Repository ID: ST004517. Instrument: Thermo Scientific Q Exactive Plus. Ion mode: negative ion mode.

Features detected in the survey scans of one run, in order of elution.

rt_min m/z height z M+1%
11.85 327.218 1.8e5 1 18
11.85 1151.536 1.7e5 1 60
11.85 351.218 1.4e5 1 24
11.85 1195.563 1.1e5 1 60
11.85 400.081 8.2e4 - -
11.87 165.056 4.3e5 1 10
11.87 283.098 1.6e5 - -
11.87 398.125 1.3e5 - -
11.87 149.061 1.1e5 - -
11.87 533.349 9.8e4 - -
11.87 393.265 9.5e4 - -
11.87 527.269 7.6e4 - -
11.88 464.219 2.5e5 1 26
11.88 517.317 1.9e5 1 35
11.88 418.214 9.0e4 - -
11.90 408.297 4.7e5 1 22
11.90 452.323 3.3e5 1 23
11.90 611.345 2.5e5 1 36
11.90 473.109 1.0e5 - -
11.91 318.175 6.1e5 1 17
11.91 441.286 2.7e5 - -
11.91 290.198 1.4e5 1 17
11.91 327.266 1.3e5 - -
11.91 399.185 8.5e4 - -
11.91 597.274 4.4e5 1 32
11.91 435.287 1.0e5 - -
11.94 563.323 2.8e5 1 30
11.94 358.170 1.9e5 1 17
11.94 197.808 1.3e5 - -
11.94 195.811 9.3e4 - -
11.95 291.161 2.3e5 - -
11.95 299.165 1.5e5 - -
11.95 583.295 1.4e5 1 32
11.95 491.135 9.5e4 1 27
11.96 420.230 5.7e5 1 26
11.96 407.281 3.5e5 1 24
11.96 160.842 3.5e5 - -
11.96 162.839 3.4e5 - -
11.96 189.858 3.4e5 - -
11.96 343.213 2.6e5 1 22
11.96 164.836 1.1e5 - -
11.96 141.868 9.6e4 - -
11.96 488.217 7.7e4 1 31
11.97 387.287 4.7e5 1 21
11.97 379.216 1.8e5 - -
11.97 193.087 1.7e5 - -
11.97 417.182 1.1e5 1 22
11.97 521.313 1.1e5 1 31
11.97 349.202 8.8e4 - -
11.97 549.344 8.1e4 - -
11.98 101.981 6.9e5 - -
11.98 483.333 4.8e5 1 30
11.98 124.002 3.1e5 - -
11.98 84.991 1.9e5 - -
11.98 463.307 1.7e5 - -
11.98 465.322 1.5e5 1 28
11.98 168.987 1.4e5 - -
11.98 129.976 1.3e5 - -
11.98 191.008 1.3e5 - -
11.98 371.244 1.2e5 1 29
11.98 257.082 9.9e4 - -
11.98 355.083 8.5e4 - -
11.98 555.354 8.5e4 1 34
11.98 457.282 7.3e4 - -
11.99 446.291 1.3e5 - -
11.99 326.904 8.0e4 - -
12.00 442.290 8.1e4 - -
12.00 484.302 7.9e4 - -
12.01 405.265 4.5e5 1 25
12.01 451.270 3.9e5 1 29
12.01 461.291 3.4e5 1 31
12.01 481.317 2.5e5 1 29
12.01 581.279 9.6e4 1 34
12.02 447.135 1.2e5 1 26
12.02 679.407 7.8e4 1 41
12.03 393.265 1.5e5 - -
12.04 239.060 4.9e5 - -
12.04 378.286 1.1e5 - -
12.04 539.305 9.5e4 1 30
12.05 255.161 4.6e5 1 16
12.05 334.260 2.7e5 1 18
12.05 300.255 1.4e5 - -
12.05 475.268 8.5e4 1 27
12.05 223.029 7.7e4 - -
12.06 453.286 8.4e5 1 28
12.06 449.327 2.3e5 1 26
12.07 487.343 7.4e5 1 33
12.07 465.323 4.9e5 1 29
12.07 501.286 1.1e5 1 33
12.07 493.354 1.1e5 1 39
12.07 499.310 9.4e4 - -
12.08 243.160 3.6e5 1 12
12.08 553.339 2.4e5 1 32
12.08 379.216 2.3e5 1 18
12.08 343.104 1.8e5 - -
12.09 522.344 6.2e5 1 34
12.09 500.324 2.5e5 - -
12.09 551.322 1.7e5 1 33
12.09 473.305 1.2e5 - -
12.09 541.320 7.9e4 - -
12.10 511.274 3.0e5 1 29
12.10 603.235 1.3e5 - -
12.10 315.064 7.4e4 - -
12.12 473.327 2.5e5 1 37
12.12 519.333 2.4e5 1 36
12.12 227.129 1.9e5 - -
12.12 383.071 1.8e5 - -
12.12 526.245 8.7e4 - -
12.12 549.344 6.1e5 1 36
12.12 503.338 2.0e5 1 35
12.12 300.201 1.8e5 1 23
12.12 435.206 1.8e5 1 25
12.12 291.161 9.6e4 - -
12.13 483.255 1.3e5 - -
12.13 397.260 1.1e5 1 22
12.14 315.182 1.9e5 1 19
12.14 774.468 1.7e5 1 52
12.14 253.145 1.6e5 - -
12.15 463.307 5.3e5 1 31
12.15 223.134 3.5e5 1 14
12.17 329.234 4.1e5 1 21
12.17 515.305 1.3e5 1 30
12.17 535.328 1.3e5 1 35
12.17 501.323 1.0e5 - -
12.17 259.192 9.9e4 - -
12.17 817.665 8.8e4 1 52
12.17 249.056 8.7e4 - -
12.17 393.229 1.6e5 1 21
12.17 367.213 8.5e4 1 21
12.17 563.177 7.5e4 - -
12.19 227.129 6.2e5 1 13
12.19 511.328 4.7e5 1 30
12.19 306.175 3.1e5 1 14
12.19 422.313 3.0e5 1 23
12.19 533.311 1.5e5 1 31
12.19 550.339 9.4e4 1 30
12.19 481.317 1.6e5 1 27
12.20 391.285 1.9e5 1 29
12.20 487.307 1.7e5 1 28
12.20 383.328 7.7e4 - -
12.20 301.628 7.3e4 2 36
12.21 531.297 3.2e5 1 35
12.21 565.336 1.1e5 - -
12.21 415.249 8.0e4 - -
12.22 313.072 5.2e5 1 17
12.22 187.134 4.1e5 - -
12.22 536.360 3.1e5 1 35
12.22 442.072 2.9e5 - -
12.22 464.093 2.8e5 - -
12.22 335.187 2.3e5 1 17
12.22 514.338 1.6e5 - -
12.22 493.070 1.2e5 - -
12.22 487.321 7.5e4 - -
12.23 475.268 4.0e5 1 24
12.23 593.131 3.3e5 1 32
12.23 467.301 2.5e5 - -
12.23 492.297 2.2e5 1 40
12.23 421.260 1.0e5 - -
12.23 470.276 9.5e4 1 37
12.23 409.260 8.6e4 - -
12.23 438.100 8.1e4 - -
12.23 441.196 7.5e4 - -
12.24 421.224 3.2e5 - -
12.24 353.234 1.2e5 1 22
12.25 377.234 1.9e5 1 22
12.27 517.317 3.9e5 1 31
12.27 549.344 3.3e5 1 37
12.27 591.319 2.6e5 1 34
12.27 451.271 2.3e5 1 31
12.27 405.265 2.0e5 1 25
12.27 503.338 1.2e5 1 30
12.28 487.343 4.3e5 1 33
12.28 417.053 1.7e5 - -
12.28 443.099 1.7e5 - -
12.28 479.374 9.3e4 1 30
12.28 437.222 7.6e4 1 24
12.29 637.157 5.9e5 1 37
12.30 257.176 2.0e5 - -
12.30 435.276 1.7e5 - -
12.30 677.391 1.4e5 - -
12.30 567.300 1.1e5 1 30
12.30 439.065 9.7e4 - -
12.30 431.172 9.3e4 - -
12.31 447.312 2.1e5 - -
12.31 315.254 1.6e5 - -
12.32 459.273 5.1e5 1 27
12.32 536.360 3.0e5 - -
12.32 537.326 2.3e5 1 39
12.32 537.216 2.2e5 1 31
12.32 539.360 2.1e5 1 37
12.32 476.302 1.7e5 1 41
12.32 421.224 1.6e5 - -
12.32 471.311 9.9e4 - -
12.32 524.345 9.6e4 - -
12.32 269.176 9.5e4 - -
12.32 489.286 8.4e4 - -
12.32 468.305 8.0e4 - -
12.33 465.305 5.8e5 1 32
12.33 417.265 5.7e5 1 32
12.33 727.188 5.6e5 1 41
12.33 353.083 2.2e5 - -
12.33 514.339 1.9e5 1 33
12.33 317.176 1.6e5 - -
12.33 385.308 1.1e5 - -
12.33 547.329 1.0e5 - -
12.33 463.271 1.0e5 1 29
12.33 487.321 7.4e4 - -
12.35 615.317 2.9e5 1 37
12.35 678.351 1.7e5 1 43
12.35 509.258 1.1e5 - -
12.35 571.086 4.0e5 - -
12.35 297.171 3.3e5 - -
12.35 327.218 2.5e5 - -
12.35 519.333 2.0e5 1 35
12.35 656.330 1.9e5 1 44
12.35 473.328 1.4e5 - -
12.35 513.289 7.8e4 - -
12.37 441.228 1.6e5 - -
12.38 680.366 7.0e5 1 38
12.38 1191.731 3.7e5 - -
12.38 313.239 3.3e5 1 23
12.38 515.305 2.8e5 1 32
12.38 132.868 2.8e5 - -
12.38 695.275 2.6e5 - -
12.38 631.328 2.5e5 1 40
12.38 134.865 1.5e5 - -
12.38 680.328 1.2e5 - -
12.38 1047.742 1.0e5 1 64
12.38 447.276 1.0e5 1 24
12.38 817.664 9.9e4 - -
12.38 702.348 9.4e4 - -
12.38 685.320 9.1e4 - -
12.38 641.356 8.4e4 - -
12.38 522.352 7.5e4 - -
12.38 485.312 7.4e4 1 47
12.39 379.076 5.3e5 1 11
12.39 477.322 3.9e5 1 30
12.39 482.295 3.2e5 - -
12.39 423.276 2.4e5 1 25
12.39 378.193 2.4e5 1 27
12.39 509.312 2.2e5 - -
12.39 464.093 1.7e5 - -
12.39 491.302 1.7e5 - -
12.39 341.197 1.6e5 - -
12.39 541.376 8.6e4 - -
12.39 236.106 8.4e4 - -
12.39 557.316 7.3e4 - -
12.40 448.307 6.0e5 1 28
12.40 447.084 4.6e5 - -
12.40 661.118 3.9e5 1 33
12.40 591.319 3.7e5 1 33
12.40 637.156 3.1e5 1 42
12.40 469.318 2.1e5 1 27
12.40 693.055 1.7e5 1 36
12.40 486.095 1.3e5 - -
12.40 442.072 1.1e5 - -
12.40 656.126 1.0e5 - -
12.40 464.074 9.0e4 - -
12.40 678.108 8.3e4 - -
12.40 700.129 7.7e4 - -
12.40 379.249 7.4e4 - -
12.41 459.273 2.6e5 - -
12.41 429.232 1.8e5 - -
12.41 681.183 1.5e5 - -
12.41 607.110 8.3e4 - -
12.41 769.258 8.1e4 - -
12.42 257.176 2.3e5 - -
12.42 1123.446 1.1e5 1 66
12.42 1167.474 9.7e4 - -
12.42 555.333 9.6e4 - -
12.42 537.363 8.4e4 - -
12.42 501.131 7.3e4 - -
12.43 727.188 4.6e5 1 40
12.43 771.237 3.8e5 1 37
12.43 506.085 3.7e5 - -
12.43 501.323 2.5e5 1 33
12.43 528.105 2.0e5 - -
12.43 991.385 2.0e5 1 63
12.43 1035.412 1.7e5 1 51
12.43 722.173 1.6e5 - -
12.43 463.307 1.5e5 - -
12.43 700.153 1.5e5 - -
12.43 1079.420 1.3e5 1 58
12.43 557.082 9.1e4 - -
12.44 815.264 3.4e5 1 40
12.44 859.317 2.5e5 1 49
12.44 903.345 2.4e5 - -
12.44 947.356 2.3e5 1 48
12.44 411.216 1.9e5 1 25
12.44 497.294 9.4e4 1 27
12.44 651.136 8.2e4 - -
12.45 523.310 3.7e5 1 32
12.45 439.307 2.8e5 1 28
12.45 191.108 2.2e5 1 12
12.45 327.182 8.6e4 - -
12.47 305.176 4.6e5 1 19
12.47 407.281 3.5e5 1 24
12.47 465.322 3.5e5 1 29
12.47 351.182 2.5e5 - -
12.47 233.104 1.3e5 - -
12.47 333.029 9.6e4 - -
12.47 313.214 8.5e4 - -
12.47 567.300 4.7e5 1 33
12.47 449.327 3.3e5 1 29
12.47 367.159 2.8e5 1 18
12.47 507.333 2.4e5 1 34
12.47 343.213 2.3e5 1 22
12.47 337.239 1.9e5 - -
12.47 513.326 1.2e5 - -
12.47 248.080 8.8e4 - -
12.47 471.312 8.7e4 - -
12.47 502.112 8.3e4 - -
12.48 799.654 3.0e5 1 48
12.48 487.238 1.6e5 1 26
12.48 283.153 1.3e5 - -
12.48 816.646 8.3e4 1 49
12.49 481.318 2.4e5 1 31
12.49 521.295 8.6e4 1 30
12.49 473.328 8.1e4 - -
12.51 395.244 2.0e5 1 25
12.51 349.239 1.8e5 - -
12.51 436.307 1.4e5 - -
12.51 399.323 1.2e5 1 21
12.51 328.232 9.1e4 - -
12.53 435.276 8.4e5 1 26
12.53 447.312 5.9e5 1 28
12.53 493.318 4.5e5 1 34
12.53 387.254 4.2e5 1 27
12.53 327.088 3.1e5 - -
12.53 389.270 2.1e5 1 24
12.53 362.292 2.0e5 - -
12.53 433.260 1.4e5 - -
12.53 315.254 3.2e5 1 19
12.53 309.171 8.2e4 - -
12.55 421.091 1.5e5 - -
12.56 501.323 6.5e5 1 36
12.56 547.328 4.7e5 1 33
12.56 417.096 3.3e5 1 16
12.56 476.264 1.1e5 - -
12.56 493.353 1.1e5 1 37
12.56 329.176 9.0e4 - -
12.56 502.112 8.6e4 - -
12.57 476.302 4.1e5 1 33
12.57 783.601 4.0e5 1 48
12.57 447.084 2.5e5 - -
12.57 498.284 1.6e5 - -
12.57 533.311 1.4e5 1 34
12.57 427.261 1.1e5 - -
12.57 497.294 9.6e4 - -
12.57 550.339 8.1e4 - -
12.57 491.210 7.6e4 - -
12.59 481.354 8.0e5 1 33
12.59 507.101 7.1e5 1 16
12.59 511.096 3.6e5 - -
12.59 570.097 1.9e5 - -
12.59 528.105 1.5e5 - -
12.59 550.107 1.1e5 - -
12.59 528.086 7.7e4 - -
12.59 557.082 7.5e4 - -
12.60 425.118 4.4e5 - -
12.60 537.325 3.9e5 1 32
12.60 415.318 2.1e5 1 29
12.60 457.333 1.3e5 1 29
12.60 499.309 1.2e5 1 27
12.61 385.093 7.1e5 1 23
12.61 429.265 3.2e5 1 28
12.62 389.270 1.9e5 1 28
12.62 463.307 1.7e5 1 34
12.62 343.213 1.2e5 - -
12.62 420.251 6.7e5 - -
12.62 287.223 3.6e5 1 20
12.62 427.262 3.0e5 - -
12.62 498.284 2.9e5 1 38
12.62 805.583 2.8e5 - -
12.62 449.291 2.5e5 1 30
12.62 537.216 2.3e5 1 29
12.62 506.084 2.1e5 - -
12.62 527.261 2.0e5 1 24
12.62 491.210 1.9e5 1 33
12.62 479.374 1.9e5 1 34
12.62 405.265 1.5e5 - -
12.62 454.281 1.5e5 - -
12.62 476.264 1.4e5 - -
12.62 374.245 1.3e5 - -
12.62 430.227 1.0e5 - -
12.62 408.206 9.9e4 - -
12.62 525.381 9.6e4 1 36
12.62 508.356 7.8e4 - -
12.62 427.307 7.6e4 - -
12.64 523.310 1.9e5 1 31
12.64 339.088 1.9e5 - -
12.64 544.104 1.3e5 - -
12.64 505.318 1.1e5 1 35
12.64 354.248 8.5e4 - -
12.65 425.291 2.1e5 1 27
12.65 467.248 1.9e5 1 25
12.66 464.160 6.2e5 1 30
12.66 431.184 3.8e5 - -
12.66 361.133 2.4e5 - -
12.66 549.344 1.7e5 1 32
